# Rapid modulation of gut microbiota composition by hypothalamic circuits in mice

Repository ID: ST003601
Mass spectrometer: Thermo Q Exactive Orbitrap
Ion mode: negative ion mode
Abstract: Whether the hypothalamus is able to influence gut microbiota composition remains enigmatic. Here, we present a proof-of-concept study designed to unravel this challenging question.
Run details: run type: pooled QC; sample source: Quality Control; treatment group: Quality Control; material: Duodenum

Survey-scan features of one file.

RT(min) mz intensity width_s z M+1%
3.88 348.1238 3.6e4 26 - -
3.88 666.1639 2.6e4 13 - -
3.94 194.0500 4.9e4 30 - -
3.94 182.9724 3.5e4 23 - -
3.94 373.1509 3.4e4 13 - -
3.99 499.3081 3.9e5 23 - -
3.99 349.1506 1.2e5 20 - -
3.99 647.3444 7.5e4 36 - -
3.99 304.0494 3.1e4 23 - -
4.05 258.9915 4.3e5 23 - -
4.05 502.2901 1.9e5 23 - -
4.05 229.0053 1.9e5 101 - -
4.05 498.3389 1.7e5 46 - -
4.05 499.3309 1.5e5 39 - -
4.05 499.3230 1.4e5 23 - -
4.05 397.0968 1.3e5 23 - -
4.05 306.1017 1.3e5 23 - -
4.05 507.2227 1.1e5 26 - -
4.05 497.9942 5.4e4 43 - -
4.05 277.5073 5.0e4 46 - -
4.05 313.0863 4.3e4 16 - -
4.05 145.0631 3.5e4 29 - -
4.10 498.2595 3.1e5 33 - -
4.10 124.5756 2.7e5 43 - -
4.10 194.9976 2.4e5 20 - -
4.10 498.3498 1.1e5 43 - -
4.10 479.1489 9.5e4 20 - -
4.10 201.0235 7.7e4 16 - -
4.10 124.8263 7.6e4 36 - -
4.10 498.3602 6.5e4 20 - -
4.10 498.5878 5.9e4 39 - -
4.10 375.2756 3.7e4 59 - -
4.10 194.1043 3.0e4 23 - -
4.10 70.9485 2.7e4 46 - -
4.10 192.0675 2.6e4 46 - -
4.16 182.9819 3.6e5 55 - -
4.16 176.0573 1.7e5 13 - -
4.16 498.2407 1.2e5 26 - -
4.16 179.0360 6.3e4 23 - -
4.16 218.9972 4.5e4 13 - -
4.16 244.9857 4.0e4 62 - -
4.16 280.2362 2.6e4 26 - -
4.16 132.9893 2.5e4 29 - -
4.21 484.2736 2.5e5 33 1 31
4.21 209.0672 1.4e5 16 - -
4.21 196.9766 3.2e4 16 - -
4.21 91.0176 3.2e4 29 - -
4.26 105.0204 6.2e5 13 - -
4.26 394.1545 2.0e5 16 - -
4.26 329.0308 1.7e5 20 - -
4.26 259.0932 1.6e5 26 - -
4.26 90.9814 1.4e5 33 - -
4.26 173.0575 1.1e5 16 - -
4.26 494.3122 1.0e5 16 - -
4.26 512.2179 8.8e4 23 - -
4.26 373.1731 8.3e4 16 - -
4.26 322.1331 3.7e4 20 - -
4.32 226.0031 2.0e5 16 - -
4.32 128.0705 1.5e5 20 - -
4.32 253.0598 8.5e4 13 - -
4.32 303.0179 7.0e4 13 - -
4.32 280.0783 6.1e4 29 - -
4.32 240.0010 3.4e4 20 - -
4.37 163.0081 2.2e5 13 - -
4.37 716.3823 1.2e5 19 - -
4.37 183.0051 9.9e4 49 - -
4.37 334.0969 9.8e4 36 - -
4.37 208.0291 5.6e4 19 - -
4.37 115.9220 3.9e4 42 - -
4.37 327.2330 3.5e4 29 - -
4.43 182.9863 5.9e5 32 - -
4.43 217.0834 4.4e5 23 1 11
4.43 527.2680 9.2e4 26 - -
4.43 118.0523 5.4e4 39 - -
4.43 316.9974 2.8e4 16 - -
4.48 255.9853 5.3e5 26 1 27
4.48 182.9827 4.0e5 33 - -
4.48 556.3326 4.0e5 16 1 37
4.48 218.0673 3.0e5 16 - -
4.48 528.2627 2.9e5 19 1 40
4.48 329.1029 2.2e5 23 1 21
4.48 511.2552 1.3e5 23 - -
4.48 769.5056 1.1e5 16 1 60
4.48 302.0659 1.0e5 10 - -
4.48 380.1749 9.2e4 49 - -
4.48 186.0781 6.7e4 39 - -
4.48 521.2385 6.1e4 16 - -
4.48 561.2749 4.7e4 26 - -
4.53 771.5207 1.2e5 23 - -
4.53 251.0596 1.1e5 19 - -
4.53 439.1609 9.2e4 29 - -
4.53 371.1936 9.2e4 16 - -
4.53 324.0968 8.9e4 16 - -
4.53 395.1345 8.6e4 16 - -
4.53 92.0260 8.3e4 13 - -
4.53 376.1440 6.8e4 23 - -
4.53 545.2782 5.4e4 16 - -
4.53 304.0495 5.2e4 26 - -
4.53 416.1929 4.8e4 26 - -
4.53 203.0197 4.2e4 13 - -
4.53 487.2373 4.0e4 19 - -
4.59 171.0089 9.3e5 13 - -
4.59 745.5039 9.1e5 19 1 42
4.59 135.0273 6.5e5 13 - -
4.59 773.5369 4.9e5 23 1 54
4.59 241.0581 2.9e5 13 - -
4.59 173.0059 2.8e5 13 - -
4.59 775.5516 2.5e5 23 1 51
4.59 225.0625 2.5e5 26 - -
4.59 282.0665 2.3e5 13 - -
4.59 288.1200 2.3e5 19 - -
4.59 134.9905 1.5e5 13 - -
4.59 156.0313 1.3e5 16 - -
4.59 270.1454 1.3e5 16 - -
4.59 198.0274 1.0e5 13 - -
4.59 401.1459 8.1e4 16 - -
4.59 126.0209 6.5e4 49 - -
4.59 351.1159 5.8e4 16 - -
4.59 378.1600 4.6e4 23 - -
4.59 83.0603 4.3e4 13 - -
4.64 131.0361 6.0e5 10 1 7
4.64 180.9822 4.5e5 19 - -
4.64 256.9775 3.4e5 23 - -
4.64 182.9967 2.8e5 62 - -
4.64 533.1655 2.2e5 23 1 38
4.64 350.1281 2.1e5 55 - -
4.64 337.0388 2.0e5 33 - -
4.64 183.0005 1.1e5 33 - -
4.64 241.0472 1.0e5 19 - -
4.64 226.0359 8.2e4 13 - -
4.64 761.5379 7.6e4 16 - -
4.64 385.2096 6.9e4 20 - -
4.64 396.0908 6.5e4 20 - -
4.64 137.0255 5.6e4 29 - -
4.64 543.2627 5.2e4 23 - -
4.64 335.1352 4.6e4 29 - -
4.64 170.0549 4.3e4 19 - -
4.64 274.0234 4.2e4 68 - -
4.64 79.9554 3.4e4 150 - -
4.70 68.9958 9.6e5 78 - -
4.70 255.0722 6.8e5 20 1 8
4.70 239.0775 5.7e5 20 - -
4.70 119.0362 5.6e5 42 - -
4.70 296.0810 4.6e5 20 1 12
4.70 113.0257 3.5e5 29 - -
4.70 71.0139 3.5e5 20 - -
4.70 106.0238 2.9e5 39 - -
4.70 276.9887 2.2e5 20 - -
4.70 347.1351 1.9e5 16 - -
4.70 263.0382 1.6e5 29 - -
4.70 182.0467 1.5e5 46 - -
4.70 278.9857 1.5e5 13 - -
4.70 148.0251 1.5e5 55 - -
4.70 289.0150 1.4e5 46 - -
4.70 308.0813 1.1e5 29 - -
4.70 101.0255 1.1e5 36 - -
4.70 329.0816 1.1e5 29 - -
4.70 188.0571 1.1e5 39 - -
4.70 499.2732 8.1e4 29 - -
4.70 263.0580 7.2e4 13 - -
4.70 138.9719 6.4e4 59 - -
4.70 125.0005 6.0e4 33 - -
4.70 172.0275 5.9e4 72 - -
4.70 253.0569 5.6e4 16 - -
4.70 509.2398 4.5e4 20 - -
4.70 228.9019 3.9e4 137 - -
4.70 140.9875 3.7e4 33 - -
4.70 269.0877 3.5e4 20 - -
4.70 123.0134 3.2e4 13 - -
4.75 132.8691 9.2e5 10 - -
4.75 150.0362 2.2e5 59 - -
4.75 183.0052 1.4e5 36 - -
4.75 132.0315 1.0e5 20 - -
4.75 240.0646 8.4e4 13 - -
4.75 116.9084 7.5e4 36 - -
4.75 131.0726 5.6e4 137 - -
4.75 121.0308 5.2e4 78 - -
4.75 69.0094 5.1e4 46 - -
4.75 187.0986 3.8e4 33 - -
4.75 721.5046 3.7e4 16 - -
4.75 158.9922 3.4e4 16 - -
4.75 120.9025 3.3e4 42 - -
4.75 165.0203 3.0e4 23 - -
4.75 128.0189 2.9e4 29 - -
4.81 291.0832 4.7e5 13 - -
4.81 250.0680 4.4e5 16 - -
4.81 281.0544 2.9e5 16 - -
4.81 83.0255 2.4e5 36 - -
4.81 245.0779 1.6e5 13 - -
4.81 211.0467 1.5e5 29 - -
4.81 137.9679 1.2e5 36 - -
4.81 236.0603 1.2e5 16 - -
4.81 161.0466 1.2e5 33 - -
4.81 166.0156 1.1e5 39 - -
4.81 128.9843 1.0e5 26 - -
4.81 208.9862 9.7e4 33 - -
4.81 204.0885 9.5e4 23 - -
4.81 308.0731 9.3e4 13 - -
4.81 166.0519 8.3e4 46 - -
4.81 138.0320 8.0e4 52 - -
